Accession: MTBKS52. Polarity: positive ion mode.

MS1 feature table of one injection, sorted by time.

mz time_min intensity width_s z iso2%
110.519 8.44 6.1e0 2 - -
131.978 8.44 5.1e0 5 - -
154.991 8.45 2.7e1 5 - -
114.969 8.45 1.0e1 8 - -
258.884 8.46 1.0e1 3 - -
111.522 8.47 1.5e1 18 - -
113.018 8.49 1.0e1 6 - -
145.957 8.50 1.2e1 7 - -
153.980 8.51 8.5e0 5 - -
129.957 8.51 5.1e0 5 - -
145.928 8.52 1.3e1 3 - -
117.936 8.52 1.0e1 9 - -
110.524 8.52 5.1e0 3 - -
241.891 8.53 2.2e1 3 - -
100.018 8.53 7.1e0 5 - -
131.972 8.53 7.1e0 9 - -
130.007 8.54 1.0e1 10 - -
125.974 8.54 7.1e0 3 - -
187.954 8.54 6.1e0 7 - -
100.510 8.55 2.6e1 17 - -
111.518 8.56 1.3e1 4 - -
184.985 8.57 2.2e1 4 - -
241.884 8.57 2.0e1 3 - -
117.961 8.57 1.3e1 8 - -
102.014 8.57 5.6e0 7 - -
111.984 8.58 2.6e1 9 - -
114.972 8.58 1.9e1 6 - -
101.507 8.58 5.1e0 5 - -
139.991 8.59 2.6e1 9 - -
201.009 8.59 1.3e1 12 - -
163.997 8.60 6.1e0 3 - -
187.960 8.60 6.1e0 5 - -
124.961 8.60 5.1e0 4 - -
169.981 8.61 2.2e1 4 - -
112.520 8.61 1.2e1 9 - -
171.997 8.62 2.2e1 6 - -
147.966 8.62 7.1e0 4 - -
117.967 8.63 7.1e0 4 - -
117.955 8.64 5.4e0 5 - -
303.889 8.65 1.8e1 4 - -
187.967 8.65 1.0e1 3 - -
112.516 8.65 9.1e0 5 - -
102.099 8.65 7.1e0 6 - -
143.963 8.66 2.4e1 10 - -
241.890 8.68 2.6e1 6 - -
102.095 8.68 1.0e1 5 - -
101.018 8.68 5.1e0 3 - -
126.954 8.68 5.1e0 4 - -
115.967 8.68 2.6e1 17 - -
110.520 8.68 5.1e0 3 - -
117.929 8.70 8.4e0 5 - -
100.013 8.70 8.1e0 14 - -
159.971 8.71 1.4e1 5 - -
101.012 8.72 5.1e0 4 - -
101.507 8.73 5.1e0 6 - -
100.509 8.74 2.4e1 9 - -
258.891 8.74 1.5e1 5 - -
236.944 8.74 9.1e0 4 - -
239.890 8.74 6.1e0 4 - -
182.981 8.75 2.4e1 3 - -
184.989 8.75 1.6e1 5 - -
113.018 8.75 1.2e1 7 - -
125.966 8.75 5.1e0 5 - -
130.007 8.78 8.1e0 5 - -
158.003 8.79 1.3e1 6 - -
241.885 8.80 2.6e1 17 - -
115.971 8.80 2.2e1 4 - -
165.991 8.80 1.0e1 2 - -
154.993 8.81 3.7e1 6 - -
149.958 8.81 9.1e0 7 - -
130.007 8.81 8.1e0 5 - -
112.517 8.81 7.1e0 7 - -
140.994 8.82 1.7e1 3 - -
111.522 8.83 2.3e1 8 - -
114.974 8.83 1.0e1 7 - -
124.965 8.84 6.1e0 5 - -
137.966 8.84 5.5e0 5 - -
199.994 8.85 8.1e0 9 - -
110.020 8.85 3.4e1 54 - -
111.986 8.85 2.4e1 9 - -
258.893 8.85 1.8e1 3 - -
165.986 8.85 1.2e1 5 - -
243.895 8.86 9.1e0 4 - -
158.006 8.88 1.7e1 5 - -
125.969 8.89 5.7e0 7 - -
154.987 8.90 2.3e1 4 - -
112.960 8.90 1.5e1 6 - -
145.928 8.90 1.1e1 4 - -
140.955 8.90 7.1e0 8 - -
159.969 8.91 1.8e1 4 - -
139.988 8.92 2.9e1 5 - -
159.964 8.92 1.7e1 4 - -
303.887 8.92 1.2e1 6 - -
258.897 8.94 1.6e1 6 - -
275.882 8.94 4.1e0 2 - -
115.968 8.96 2.2e1 4 - -
260.888 8.97 5.1e0 4 - -
139.993 8.99 2.7e1 4 - -
113.017 8.99 1.2e1 8 - -
491.110 8.99 1.0e1 2 - -
